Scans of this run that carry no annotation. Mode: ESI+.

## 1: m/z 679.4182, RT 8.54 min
m=679.4174 i=100 | m=184.0727 i=29 | m=677.3981 i=3 | m=185.0789 i=2 | m=184.8882 i=1 | m=620.3459 i=1 | m=333.9877 i=1 | m=138.1026 i=1 |
m=168.0047 i=1 | m=122.0700 i=1 | m=273.0265 i=1 | m=155.1105 i=1 | m=200.1706 i=1 | m=163.1091 i=1

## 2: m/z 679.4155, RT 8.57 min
m=679.4172 i=100 | m=184.0721 i=30 | m=677.4001 i=4 | m=185.0737 i=2 | m=219.1771 i=1 | m=273.1404 i=1 | m=195.1004 i=1 | m=323.1854 i=1 |
m=135.1231 i=1 | m=336.1133 i=1 | m=86.0962 i=1 | m=301.1821 i=1 | m=650.7924 i=1 | m=269.1251 i=1

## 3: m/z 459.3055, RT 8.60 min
m=459.3044 i=100 | m=168.0056 i=17 | m=313.9551 i=11 | m=178.9514 i=9 | m=457.3105 i=9 | m=153.0601 i=8 | m=457.3337 i=8 | m=207.0052 i=6 |
m=107.0831 i=6 | m=169.0855 i=6 | m=135.0828 i=6 | m=214.9539 i=6 | m=425.2904 i=6 | m=240.1023 i=6

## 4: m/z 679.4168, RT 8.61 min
m=184.0723 i=100 | m=679.4194 i=18 | m=104.9968 i=5 | m=313.0528 i=5 | m=288.1960 i=5 | m=530.0890 i=5 | m=179.0632 i=4 | m=223.1504 i=4 |
m=111.1166 i=4 | m=210.0790 i=4 | m=316.1522 i=4 | m=411.0548 i=4 | m=181.0787 i=4 | m=314.9610 i=3

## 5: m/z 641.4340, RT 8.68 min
m=641.4346 i=100 | m=447.2971 i=4 | m=389.2555 i=3 | m=175.1323 i=3 | m=564.3720 i=2 | m=563.3787 i=2 | m=197.0811 i=2 | m=298.0193 i=2 |
m=514.0060 i=2 | m=424.0601 i=2 | m=283.2597 i=2 | m=284.2665 i=2 | m=166.0846 i=2 | m=271.1263 i=2

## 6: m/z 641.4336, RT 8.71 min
m=641.4348 i=100 | m=157.1049 i=4 | m=447.2848 i=4 | m=337.1267 i=3 | m=563.3728 i=3 | m=621.4217 i=3 | m=429.2982 i=3 | m=389.2539 i=3 |
m=589.7758 i=3 | m=220.2215 i=3 | m=379.0030 i=3 | m=161.0188 i=2 | m=323.1199 i=2 | m=502.3053 i=2

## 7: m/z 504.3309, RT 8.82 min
m=504.3303 i=100 | m=444.3103 i=22 | m=236.1272 i=19 | m=502.3159 i=10 | m=163.1134 i=10 | m=332.1799 i=8 | m=209.1213 i=7 | m=181.1216 i=7 |
m=392.2060 i=7 | m=330.1654 i=6 | m=445.3137 i=6 | m=95.0865 i=6 | m=237.1306 i=5 | m=250.0349 i=4

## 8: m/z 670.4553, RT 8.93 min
m=670.4542 i=100 | m=286.1815 i=4 | m=288.1945 i=4 | m=99.0816 i=3 | m=389.2523 i=3 | m=447.2918 i=3 | m=283.2657 i=2 | m=604.0290 i=2 |
m=304.1553 i=2 | m=169.0491 i=2 | m=309.1745 i=2 | m=157.0994 i=2 | m=255.0555 i=2 | m=170.1214 i=2

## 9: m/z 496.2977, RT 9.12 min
m=496.2963 i=100 | m=441.2216 i=8 | m=494.5755 i=8 | m=184.8860 i=7 | m=165.0890 i=7 | m=442.2090 i=6 | m=214.0808 i=6 | m=206.9473 i=6 |
m=133.1019 i=5 | m=182.9761 i=5 | m=240.0934 i=5 | m=134.1045 i=5 | m=221.0565 i=5 | m=161.0947 i=5

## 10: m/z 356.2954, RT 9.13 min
m=356.2958 i=100 | m=296.2947 i=11 | m=287.6957 i=8 | m=102.0512 i=6 | m=184.2028 i=6 | m=301.1990 i=6 | m=135.1183 i=6 | m=324.3324 i=6 |
m=159.0670 i=5 | m=278.1444 i=5 | m=299.1073 i=5 | m=95.0859 i=5 | m=181.0583 i=5 | m=199.1478 i=5

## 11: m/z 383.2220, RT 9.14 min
m=383.2234 i=100 | m=301.2102 i=12 | m=160.0691 i=7 | m=186.0896 i=5 | m=304.1928 i=5 | m=123.0394 i=5 | m=128.1073 i=5 | m=282.2761 i=5 |
m=259.1019 i=4 | m=214.1197 i=4 | m=236.1383 i=4 | m=241.1040 i=4 | m=307.1929 i=4 | m=181.0833 i=4

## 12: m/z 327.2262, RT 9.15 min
m=284.2951 i=100 | m=186.2222 i=93 | m=185.2050 i=60 | m=61.0269 i=44 | m=245.9559 i=39 | m=298.1354 i=38 | m=176.0740 i=36 | m=223.9790 i=36 |
m=81.0692 i=31 | m=116.0716 i=31 | m=72.0424 i=31 | m=147.0307 i=30 | m=119.0829 i=29 | m=184.8920 i=29

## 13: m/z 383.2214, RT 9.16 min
m=383.2220 i=100 | m=159.0704 i=7 | m=137.0979 i=5 | m=301.2124 i=4 | m=155.0837 i=4 | m=325.3162 i=4 | m=173.0847 i=4 | m=111.1169 i=4 |
m=131.0717 i=4 | m=109.1013 i=4 | m=327.2190 i=4 | m=146.0680 i=4 | m=253.1032 i=4 | m=104.9889 i=4

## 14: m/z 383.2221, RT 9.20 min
m=383.2224 i=100 | m=301.2118 i=95 | m=157.0853 i=84 | m=159.0696 i=80 | m=235.0942 i=44 | m=85.0986 i=43 | m=109.1001 i=43 | m=169.0860 i=41 |
m=152.1390 i=39 | m=237.0318 i=39 | m=193.1155 i=38 | m=212.1452 i=36 | m=123.0444 i=35

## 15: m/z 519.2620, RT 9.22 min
m=519.2606 i=100 | m=313.2746 i=6 | m=481.2492 i=5 | m=403.2018 i=3 | m=260.1636 i=3 | m=517.3820 i=3 | m=430.1692 i=3 | m=154.0633 i=3 |
m=374.7182 i=3 | m=165.0876 i=3 | m=185.9822 i=3 | m=439.3607 i=3 | m=338.2606 i=2 | m=465.2529 i=2

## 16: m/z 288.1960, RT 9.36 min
m=288.1964 i=100 | m=175.0632 i=31 | m=186.0520 i=8 | m=176.0683 i=7 | m=286.1803 i=3 | m=130.0663 i=3 | m=159.0678 i=3 | m=211.0818 i=3 |
m=187.0583 i=3 | m=148.0688 i=3 | m=101.0236 i=2 | m=188.0708 i=2 | m=174.0558 i=2 | m=200.1131 i=2

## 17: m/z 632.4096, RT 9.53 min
m=632.4124 i=100 | m=460.2681 i=18 | m=308.1488 i=15 | m=293.1706 i=14 | m=572.3916 i=11 | m=630.4006 i=10 | m=244.1356 i=9 | m=266.1407 i=7 |
m=573.3940 i=6 | m=520.2888 i=6 | m=248.1284 i=5 | m=169.0489 i=5 | m=281.1581 i=5 | m=263.1514 i=5

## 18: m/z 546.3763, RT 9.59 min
m=546.3746 i=100 | m=544.3551 i=26 | m=288.1959 i=20 | m=183.0623 i=15 | m=184.8856 i=9 | m=227.0944 i=9 | m=486.3504 i=9 | m=544.4622 i=8 |
m=377.1913 i=8 | m=489.3125 i=8 | m=232.0650 i=8 | m=475.1764 i=8 | m=307.1927 i=7 | m=260.1646 i=7

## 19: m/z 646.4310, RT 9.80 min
m=646.4315 i=100 | m=586.4105 i=26 | m=644.4125 i=16 | m=280.1550 i=16 | m=262.1462 i=13 | m=587.4111 i=11 | m=474.2831 i=10 | m=216.1358 i=10 |
m=534.3089 i=8 | m=234.1516 i=7 | m=260.1327 i=5 | m=414.2635 i=5 | m=525.8939 i=4 | m=244.1343 i=4

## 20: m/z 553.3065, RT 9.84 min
m=553.3059 i=100 | m=363.1725 i=40 | m=551.6350 i=34 | m=391.2811 i=28 | m=419.2378 i=15 | m=364.1774 i=11 | m=443.2867 i=10 | m=551.3953 i=9 |
m=307.1091 i=8 | m=550.6331 i=8 | m=236.1284 i=7 | m=392.2910 i=7 | m=270.1862 i=5 | m=288.1983 i=5

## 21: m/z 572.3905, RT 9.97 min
m=572.3912 i=100 | m=247.1060 i=69 | m=248.1286 i=61 | m=461.2970 i=59 | m=331.2305 i=41 | m=460.2642 i=30 | m=462.3098 i=22 | m=249.1317 i=20 |
m=332.2361 i=20 | m=288.1938 i=19 | m=377.2414 i=18 | m=349.1455 i=16 | m=386.8511 i=16 | m=213.1135 i=16

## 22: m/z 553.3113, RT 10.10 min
m=363.1727 i=100 | m=307.1104 i=37 | m=419.2343 i=26 | m=364.1763 i=19 | m=251.0475 i=11 | m=551.6331 i=10 | m=475.3009 i=7 | m=288.1960 i=7 |
m=420.2411 i=7 | m=553.3094 i=6 | m=308.1145 i=4 | m=550.6279 i=3 | m=365.1822 i=2 | m=421.2398 i=2

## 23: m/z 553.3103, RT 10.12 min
m=363.1726 i=100 | m=307.1104 i=45 | m=419.2348 i=40 | m=551.6326 i=23 | m=364.1754 i=19 | m=251.0455 i=18 | m=475.2975 i=8 | m=420.2398 i=6 |
m=308.1115 i=6 | m=553.3026 i=5 | m=365.1801 i=4 | m=476.3057 i=4 | m=274.1807 i=4 | m=421.2420 i=3

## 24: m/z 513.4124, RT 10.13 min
m=513.4128 i=100 | m=363.1719 i=14 | m=307.1102 i=13 | m=419.2322 i=5 | m=251.0463 i=4 | m=511.4094 i=2 | m=475.2919 i=1 | m=364.1742 i=1 |
m=142.9455 i=1 | m=511.3122 i=1 | m=260.1624 i=1 | m=289.1982 i=1 | m=468.3731 i=1 | m=482.1690 i=1

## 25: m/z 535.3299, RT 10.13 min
m=363.1718 i=100 | m=497.2783 i=65 | m=307.1090 i=47 | m=419.2356 i=31 | m=364.1759 i=19 | m=251.0461 i=17 | m=441.2171 i=14 | m=498.2829 i=10 |
m=475.2992 i=9 | m=308.1114 i=8 | m=420.2393 i=8 | m=282.2802 i=6 | m=252.0508 i=4 | m=442.2214 i=4

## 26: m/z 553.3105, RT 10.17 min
m=363.1729 i=100 | m=307.1093 i=50 | m=551.6318 i=39 | m=419.2345 i=37 | m=364.1770 i=27 | m=251.0474 i=16 | m=420.2404 i=13 | m=308.1131 i=7 |
m=475.2951 i=6 | m=550.6256 i=6 | m=260.1638 i=5 | m=336.1139 i=5 | m=365.1789 i=4 | m=309.1222 i=4

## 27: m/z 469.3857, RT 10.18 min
m=469.3868 i=100 | m=260.1671 i=6 | m=251.0412 i=3 | m=239.0866 i=3 | m=126.0683 i=3 | m=159.0667 i=2 | m=144.9422 i=2 | m=425.2693 i=2 |
m=163.0370 i=2 | m=288.1958 i=2 | m=179.1817 i=2 | m=240.0929 i=2 | m=283.1156 i=2 | m=150.1301 i=2

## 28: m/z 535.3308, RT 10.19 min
m=363.1720 i=100 | m=497.2785 i=61 | m=307.1082 i=47 | m=419.2339 i=36 | m=364.1764 i=30 | m=251.0463 i=20 | m=308.1134 i=11 | m=498.2854 i=10 |
m=282.2795 i=9 | m=475.3000 i=8 | m=365.1800 i=8 | m=441.2141 i=7 | m=420.2405 i=6 | m=457.3466 i=5

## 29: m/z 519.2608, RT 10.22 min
m=519.2606 i=100 | m=250.1431 i=43 | m=364.1758 i=8 | m=296.1507 i=8 | m=251.1469 i=7 | m=363.1718 i=7 | m=308.1144 i=5 | m=307.1091 i=5 |
m=517.3799 i=5 | m=173.0962 i=4 | m=278.1365 i=4 | m=191.1088 i=4 | m=123.0400 i=3 | m=201.0872 i=3

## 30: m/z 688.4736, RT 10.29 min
m=688.4737 i=100 | m=628.4528 i=13 | m=686.4584 i=12 | m=576.3519 i=9 | m=516.3283 i=7 | m=308.1504 i=7 | m=629.4578 i=6 | m=632.4316 i=3 |
m=404.2104 i=3 | m=262.1467 i=3 | m=577.3519 i=3 | m=215.1231 i=3 | m=251.0910 i=3 | m=630.4614 i=3

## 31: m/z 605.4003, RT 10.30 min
m=605.4026 i=100 | m=603.4415 i=89 | m=225.0755 i=43 | m=525.8953 i=27 | m=545.3838 i=25 | m=207.0642 i=20 | m=491.3135 i=17 | m=493.2740 i=13 |
m=433.2519 i=11 | m=526.8967 i=10 | m=543.9060 i=9 | m=227.0894 i=8 | m=179.0695 i=7 | m=161.0599 i=7

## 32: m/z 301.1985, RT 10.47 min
m=301.1989 i=100 | m=132.0449 i=8 | m=255.1571 i=8 | m=128.1071 i=6 | m=166.0737 i=6 | m=159.1144 i=6 | m=213.1139 i=5

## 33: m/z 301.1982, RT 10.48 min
m=301.1971 i=100 | m=255.1580 i=8 | m=99.0469 i=6 | m=243.1590 i=5 | m=131.0879 i=5 | m=188.0729 i=4 | m=97.0639 i=4 | m=146.0588 i=4 |
m=117.0661 i=4 | m=195.1377 i=4 | m=244.1322 i=4

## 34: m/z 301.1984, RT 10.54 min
m=301.1979 i=100 | m=240.2355 i=9 | m=111.0440 i=6 | m=255.1586 i=6 | m=299.3194 i=5 | m=175.0667 i=5 | m=116.0531 i=5 | m=180.0616 i=5 |
m=260.1701 i=5 | m=270.1777 i=5 | m=141.0694 i=5 | m=151.0744 i=5 | m=159.1164 i=5 | m=117.0662 i=4

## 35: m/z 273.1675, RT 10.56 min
m=273.1669 i=100 | m=98.0594 i=6 | m=256.1305 i=6 | m=213.1120 i=5 | m=154.1223 i=5 | m=232.0599 i=5

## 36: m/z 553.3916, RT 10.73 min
m=313.1815 i=100 | m=553.3914 i=50 | m=314.1871 i=15 | m=551.6348 i=11 | m=263.1989 i=6 | m=363.1796 i=6 | m=419.2386 i=5 | m=315.1818 i=5 |
m=364.1779 i=2

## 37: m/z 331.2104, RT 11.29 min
m=331.2105 i=100 | m=329.2286 i=10 | m=329.1982 i=10 | m=240.2703 i=8 | m=205.1650 i=5 | m=271.1270 i=5 | m=241.1487 i=5

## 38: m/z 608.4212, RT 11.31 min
m=608.4205 i=100 | m=525.8997 i=27 | m=526.9036 i=16 | m=300.9162 i=5 | m=529.8998 i=5 | m=547.9139 i=5 | m=544.9099 i=4 | m=124.0455 i=4 |
m=543.9086 i=3 | m=527.8970 i=3 | m=133.1004 i=3 | m=358.8154 i=3 | m=137.0562 i=3 | m=213.1034 i=3

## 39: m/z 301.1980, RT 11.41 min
m=301.1969 i=100 | m=241.1427 i=5 | m=286.1747 i=5 | m=240.2412 i=5 | m=156.1041 i=4 | m=242.1019 i=4 | m=255.1583 i=4

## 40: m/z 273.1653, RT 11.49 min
m=273.1650 i=100 | m=232.0586 i=18 | m=175.0618 i=8 | m=159.0676 i=7 | m=256.1560 i=6 | m=231.1238 i=6 | m=140.1088 i=5 | m=131.0852 i=5 |
m=172.0689 i=5 | m=176.0625 i=5 | m=215.0911 i=5 | m=239.1290 i=5

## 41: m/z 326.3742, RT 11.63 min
m=326.3734 i=100 | m=186.2175 i=16 | m=184.2018 i=4 | m=187.2235 i=4 | m=229.1009 i=3 | m=83.0864 i=2 | m=181.0939 i=2 | m=132.0848 i=2 |
m=285.1418 i=2 | m=98.0941 i=2 | m=138.0917 i=2 | m=185.2056 i=2 | m=131.0825 i=2 | m=157.0833 i=2

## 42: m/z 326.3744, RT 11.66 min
m=326.3745 i=100 | m=186.2196 i=23 | m=71.0867 i=4 | m=187.2202 i=3 | m=142.0741 i=2 | m=268.2562 i=2 | m=267.1516 i=2 | m=239.1236 i=2

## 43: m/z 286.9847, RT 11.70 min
m=175.0613 i=100 | m=201.0727 i=56 | m=87.0440 i=54 | m=210.0796 i=40 | m=197.1126 i=31 | m=244.1317 i=30 | m=160.0746 i=28 | m=173.0970 i=28 |
m=240.2291 i=28 | m=285.3283 i=28

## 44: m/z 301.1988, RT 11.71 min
m=301.1986 i=100 | m=143.0834 i=6 | m=157.0799 i=5 | m=175.0609 i=5

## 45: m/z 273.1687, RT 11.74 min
m=273.1693 i=100 | m=232.0634 i=16 | m=188.0741 i=9 | m=189.1295 i=6 | m=175.0639 i=6 | m=230.1422 i=5

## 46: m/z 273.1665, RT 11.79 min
m=273.1655 i=100 | m=175.0629 i=10 | m=232.0565 i=7 | m=135.0061 i=6

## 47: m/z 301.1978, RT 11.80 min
m=301.1987 i=100 | m=217.1056 i=14 | m=133.0650 i=5 | m=157.0812 i=5 | m=135.0026 i=5

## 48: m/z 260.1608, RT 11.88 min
m=260.1598 i=100 | m=175.0603 i=52 | m=188.0687 i=8 | m=172.0711 i=7 | m=176.0636 i=6 | m=147.0654 i=5 | m=189.0725 i=4 | m=72.0772 i=3 |
m=107.0835 i=3 | m=130.0624 i=3 | m=200.8612 i=3 | m=121.0857 i=3 | m=200.0677 i=3 | m=258.2168 i=3

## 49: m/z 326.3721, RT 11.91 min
m=326.3730 i=100 | m=186.2188 i=13 | m=187.2208 i=8 | m=245.9518 i=3 | m=184.2043 i=2 | m=157.0834 i=2 | m=310.2196 i=2 | m=174.0819 i=2 |
m=229.1060 i=2 | m=243.1476 i=2 | m=268.2568 i=2 | m=177.0838 i=1 | m=241.1736 i=1 | m=267.1569 i=1

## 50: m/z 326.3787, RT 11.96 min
m=326.3791 i=100 | m=186.2213 i=17 | m=187.2276 i=5 | m=184.2058 i=3 | m=324.1874 i=3 | m=157.0813 i=3 | m=222.0684 i=2 | m=146.0301 i=2 |
m=243.1542 i=2

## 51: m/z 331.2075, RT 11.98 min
m=331.2068 i=100 | m=157.0905 i=12 | m=329.1925 i=11 | m=228.1279 i=5 | m=213.1130 i=5 | m=222.0555 i=5

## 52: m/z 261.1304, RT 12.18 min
m=175.0630 i=100 | m=261.1292 i=37 | m=146.0667 i=29 | m=176.0721 i=24 | m=205.0757 i=14 | m=147.0706 i=13 | m=188.0660 i=13

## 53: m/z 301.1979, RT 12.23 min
m=301.1967 i=100 | m=117.0685 i=13 | m=255.1507 i=6 | m=209.1266 i=5

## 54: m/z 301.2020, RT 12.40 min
m=301.2021 i=100 | m=117.0804 i=7 | m=144.0541 i=7 | m=159.1169 i=5 | m=240.2323 i=5 | m=95.0884 i=5 | m=216.1820 i=4 | m=243.1643 i=4 |
m=299.3581 i=4 | m=82.0371 i=4 | m=215.1275 i=4 | m=257.1723 i=4 | m=255.1642 i=3

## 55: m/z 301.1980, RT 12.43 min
m=301.1977 i=100 | m=157.0810 i=10 | m=176.0614 i=8 | m=117.0708 i=7 | m=146.0584 i=6 | m=102.0938 i=6

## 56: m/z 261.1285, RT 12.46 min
m=175.0597 i=100 | m=174.0524 i=26 | m=147.0654 i=23 | m=156.0815 i=20 | m=189.0841 i=14 | m=164.9751 i=13 | m=144.0423 i=11 | m=190.0807 i=10 |
m=159.0657 i=10

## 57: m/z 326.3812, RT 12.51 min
m=326.3812 i=100 | m=186.2230 i=19 | m=187.2278 i=6 | m=184.2077 i=3 | m=85.0995 i=2 | m=241.1801 i=1 | m=143.0885 i=1 | m=180.9668 i=1 |
m=230.1956 i=1 | m=285.1144 i=1 | m=268.2696 i=1 | m=101.0576 i=1 | m=245.9631 i=1

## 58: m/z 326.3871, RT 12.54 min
m=326.3870 i=100 | m=186.2260 i=24 | m=187.2302 i=2 | m=109.1029 i=1 | m=184.8915 i=1 | m=90.9854 i=1 | m=71.0855 i=1 | m=91.0591 i=1 |
m=160.0834 i=1 | m=240.1681 i=1 | m=245.0627 i=1 | m=137.0099 i=1 | m=155.0719 i=1 | m=122.0630 i=1

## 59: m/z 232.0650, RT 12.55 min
m=232.0661 i=100 | m=144.9961 i=30 | m=128.1090 i=11 | m=146.0003 i=6 | m=100.0793 i=5

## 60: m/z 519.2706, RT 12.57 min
m=519.2705 i=100 | m=254.0469 i=11 | m=517.3730 i=2 | m=517.2557 i=2 | m=251.1438 i=2 | m=255.0497 i=1 | m=120.9685 i=1 | m=259.1009 i=1 |
m=183.0673 i=1 | m=485.1028 i=1 | m=510.0027 i=1 | m=291.1308 i=1 | m=347.1289 i=1 | m=481.3377 i=1

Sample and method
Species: Pseudomonas aeruginosa
Acquired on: impact
Study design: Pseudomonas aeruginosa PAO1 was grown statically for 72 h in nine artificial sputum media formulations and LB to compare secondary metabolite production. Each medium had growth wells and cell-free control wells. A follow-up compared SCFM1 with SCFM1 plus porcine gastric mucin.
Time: 72 h
Setting: static 24-well plate, 37 C
Medium: SCFM1 artificial sputum medium
Strain: PAO1
Porcine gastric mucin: none
Study: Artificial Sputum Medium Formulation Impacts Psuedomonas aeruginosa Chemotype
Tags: artificial sputum medium, ASM, Biofilm
